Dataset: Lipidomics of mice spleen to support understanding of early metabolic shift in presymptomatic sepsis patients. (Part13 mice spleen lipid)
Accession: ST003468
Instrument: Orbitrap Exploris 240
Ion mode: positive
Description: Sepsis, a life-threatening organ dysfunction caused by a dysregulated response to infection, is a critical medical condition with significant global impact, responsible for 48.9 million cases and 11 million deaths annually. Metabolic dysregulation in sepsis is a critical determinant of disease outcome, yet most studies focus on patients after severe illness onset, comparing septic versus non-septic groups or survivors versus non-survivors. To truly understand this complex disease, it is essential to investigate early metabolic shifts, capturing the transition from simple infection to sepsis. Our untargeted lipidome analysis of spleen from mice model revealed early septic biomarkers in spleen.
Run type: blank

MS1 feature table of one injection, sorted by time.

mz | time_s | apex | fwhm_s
710.394 | 347 | 6.0e4 | 13
379.305 | 347 | 5.1e4 | 28
926.685 | 347 | 5.0e4 | 33
719.540 | 348 | 8.6e4 | 22
906.259 | 348 | 5.6e4 | 31
765.224 | 348 | 5.2e4 | 25
952.707 | 349 | 6.2e4 | 33
733.800 | 349 | 8.7e4 | 13
972.389 | 351 | 1.1e5 | 19
758.053 | 351 | 6.9e4 | 9
740.877 | 351 | 5.2e4 | 21
774.899 | 352 | 5.6e4 | 25
782.403 | 352 | 5.4e4 | 14
898.169 | 352 | 5.3e4 | 54
782.235 | 353 | 6.4e4 | 13
972.055 | 353 | 5.7e4 | 26
716.693 | 353 | 4.8e4 | 9
626.216 | 354 | 1.1e5 | 6
734.051 | 354 | 7.7e4 | 32
972.724 | 356 | 8.1e4 | 32
733.548 | 357 | 7.3e4 | 34
757.887 | 357 | 6.8e4 | 19
440.410 | 357 | 5.7e4 | 7
910.217 | 358 | 6.4e4 | 9
912.217 | 359 | 5.1e4 | 7
767.561 | 359 | 7.4e4 | 7
750.883 | 359 | 5.0e4 | 14
992.741 | 360 | 6.6e4 | 48
911.218 | 361 | 4.9e4 | 11
784.405 | 363 | 5.4e4 | 17
743.211 | 363 | 5.9e4 | 9
681.495 | 363 | 5.0e4 | 41
726.030 | 363 | 4.9e4 | 9
760.391 | 365 | 5.1e4 | 11
847.605 | 366 | 1.2e5 | 8
784.739 | 366 | 6.3e4 | 9
767.394 | 366 | 5.7e4 | 10
379.014 | 367 | 5.1e4 | 9
736.541 | 367 | 5.4e4 | 19
760.224 | 368 | 1.1e5 | 9
991.402 | 368 | 5.4e4 | 24
818.593 | 369 | 6.5e4 | 7
774.563 | 369 | 6.3e4 | 21
784.907 | 369 | 8.4e4 | 5
767.894 | 369 | 6.7e4 | 10
694.519 | 370 | 9.9e4 | 8
991.737 | 370 | 9.8e4 | 21
767.727 | 370 | 9.8e4 | 5
892.301 | 370 | 8.6e4 | 11
859.027 | 370 | 5.5e4 | 7
878.283 | 371 | 2.2e5 | 7
879.285 | 371 | 2.1e5 | 6
906.314 | 371 | 1.4e5 | 6
992.071 | 371 | 8.7e4 | 24
734.302 | 371 | 6.4e4 | 15
743.545 | 371 | 6.3e4 | 11
787.076 | 371 | 5.5e4 | 5
871.181 | 371 | 5.1e4 | 5
748.563 | 371 | 8.7e4 | 17
760.056 | 371 | 6.6e4 | 17
750.550 | 371 | 5.9e4 | 29
701.858 | 371 | 5.3e4 | 7
743.378 | 372 | 5.6e4 | 8
681.845 | 372 | 4.8e4 | 13
1011.084 | 373 | 7.7e4 | 30
777.402 | 373 | 5.5e4 | 18
865.529 | 373 | 5.3e4 | 77
735.707 | 373 | 5.1e4 | 10
639.398 | 373 | 4.9e4 | 14
748.311 | 373 | 7.8e4 | 22
662.498 | 373 | 6.4e4 | 7
735.873 | 373 | 5.8e4 | 13
760.551 | 375 | 5.4e4 | 29
752.885 | 376 | 6.7e4 | 23
535.837 | 376 | 5.5e4 | 7
665.500 | 376 | 4.8e4 | 56
794.246 | 376 | 6.0e4 | 13
770.063 | 378 | 6.2e4 | 19
614.410 | 378 | 5.9e4 | 208
1011.753 | 380 | 5.6e4 | 25
763.071 | 381 | 7.0e4 | 30
755.557 | 382 | 1.2e5 | 9
762.821 | 382 | 8.1e4 | 26
1011.419 | 382 | 7.7e4 | 11
714.215 | 382 | 9.3e4 | 5
753.058 | 382 | 6.0e4 | 29
745.547 | 383 | 6.2e4 | 25
728.535 | 383 | 6.1e4 | 4
756.560 | 384 | 5.4e4 | 8
769.896 | 384 | 6.8e4 | 23
787.242 | 384 | 5.5e4 | 15
787.075 | 384 | 5.2e4 | 19
779.570 | 388 | 8.1e4 | 27
762.725 | 388 | 6.0e4 | 17
779.736 | 389 | 6.5e4 | 7
777.834 | 390 | 5.3e4 | 32
289.940 | 390 | 5.4e4 | 54
738.543 | 390 | 4.9e4 | 9
762.562 | 391 | 7.5e4 | 37
1030.432 | 392 | 6.4e4 | 26
779.904 | 394 | 7.0e4 | 8
804.086 | 394 | 6.4e4 | 17
772.232 | 394 | 5.5e4 | 17
777.332 | 395 | 8.8e4 | 27
780.509 | 395 | 7.5e4 | 7
777.580 | 395 | 7.2e4 | 30
691.505 | 395 | 5.3e4 | 23
730.533 | 395 | 5.0e4 | 74
580.192 | 396 | 9.0e4 | 9
772.399 | 396 | 5.0e4 | 19
764.542 | 396 | 1.5e5 | 7
758.582 | 396 | 7.8e4 | 6
755.220 | 396 | 5.9e4 | 10
376.395 | 397 | 1.0e5 | 5
978.762 | 397 | 4.9e4 | 73
803.919 | 398 | 5.3e4 | 17
710.395 | 398 | 4.8e4 | 9
796.748 | 398 | 5.9e4 | 6
755.388 | 399 | 6.0e4 | 7
1030.766 | 399 | 5.7e4 | 35
459.362 | 399 | 4.9e4 | 13
789.243 | 400 | 5.9e4 | 25
772.065 | 400 | 4.9e4 | 21
796.582 | 403 | 5.3e4 | 37
789.076 | 404 | 5.4e4 | 19
813.593 | 405 | 4.9e4 | 11
736.542 | 408 | 5.7e4 | 33
520.486 | 410 | 5.3e4 | 86
765.061 | 412 | 6.2e4 | 21
791.842 | 413 | 8.1e4 | 20
764.894 | 416 | 5.8e4 | 27
760.227 | 417 | 6.9e4 | 25
1050.113 | 417 | 5.4e4 | 30
806.255 | 418 | 6.8e4 | 5
757.890 | 419 | 5.4e4 | 7
799.084 | 420 | 5.5e4 | 24
757.557 | 420 | 8.1e4 | 12
792.093 | 420 | 7.2e4 | 31
791.746 | 420 | 6.9e4 | 13
1049.780 | 420 | 6.3e4 | 37
806.095 | 420 | 5.1e4 | 32
823.602 | 421 | 6.3e4 | 10
822.600 | 421 | 5.0e4 | 9
774.565 | 422 | 8.8e4 | 25
760.628 | 422 | 1.3e5 | 8
256.300 | 422 | 4.9e4 | 147
716.521 | 423 | 6.0e4 | 24
687.507 | 423 | 5.3e4 | 23
781.739 | 423 | 5.2e4 | 8
745.548 | 423 | 4.9e4 | 25
774.734 | 424 | 7.4e4 | 5
806.353 | 424 | 6.2e4 | 28
737.641 | 424 | 1.5e5 | 9
750.219 | 424 | 5.2e4 | 5
366.866 | 424 | 5.0e4 | 186
791.590 | 425 | 6.4e4 | 37
774.901 | 425 | 5.0e4 | 20
798.919 | 425 | 4.8e4 | 33
662.232 | 428 | 6.5e4 | 6
750.551 | 428 | 5.1e4 | 15
806.601 | 429 | 7.9e4 | 21
1069.126 | 429 | 6.6e4 | 14
815.929 | 429 | 5.7e4 | 17
816.096 | 430 | 5.0e4 | 23
379.014 | 432 | 8.6e4 | 5
579.362 | 432 | 6.9e4 | 11
731.536 | 432 | 5.6e4 | 48
808.925 | 432 | 5.0e4 | 5
1069.461 | 433 | 5.4e4 | 14
662.498 | 433 | 4.9e4 | 6
760.199 | 434 | 1.4e5 | 7
739.599 | 434 | 4.8e4 | 9
767.230 | 434 | 4.8e4 | 16
791.746 | 435 | 5.6e4 | 6
808.590 | 436 | 6.2e4 | 18
681.846 | 436 | 5.6e4 | 13
301.142 | 436 | 5.0e4 | 60
808.758 | 436 | 5.6e4 | 9
784.576 | 441 | 5.7e4 | 32
767.397 | 442 | 6.5e4 | 8
733.548 | 442 | 5.5e4 | 13
821.113 | 442 | 4.9e4 | 39
820.863 | 444 | 6.3e4 | 17
801.420 | 446 | 7.1e4 | 14
745.547 | 448 | 5.3e4 | 47
782.572 | 449 | 5.6e4 | 46
801.252 | 449 | 5.0e4 | 20
794.248 | 450 | 4.9e4 | 21
794.081 | 450 | 6.0e4 | 26
816.263 | 451 | 5.8e4 | 8
760.058 | 451 | 5.0e4 | 7
817.270 | 452 | 5.4e4 | 13
835.874 | 452 | 5.1e4 | 13
718.529 | 453 | 6.3e4 | 24
810.925 | 453 | 4.8e4 | 3
811.100 | 455 | 6.6e4 | 19
759.897 | 455 | 5.8e4 | 21
769.732 | 455 | 5.0e4 | 25
818.097 | 455 | 5.0e4 | 11
662.498 | 455 | 4.8e4 | 45
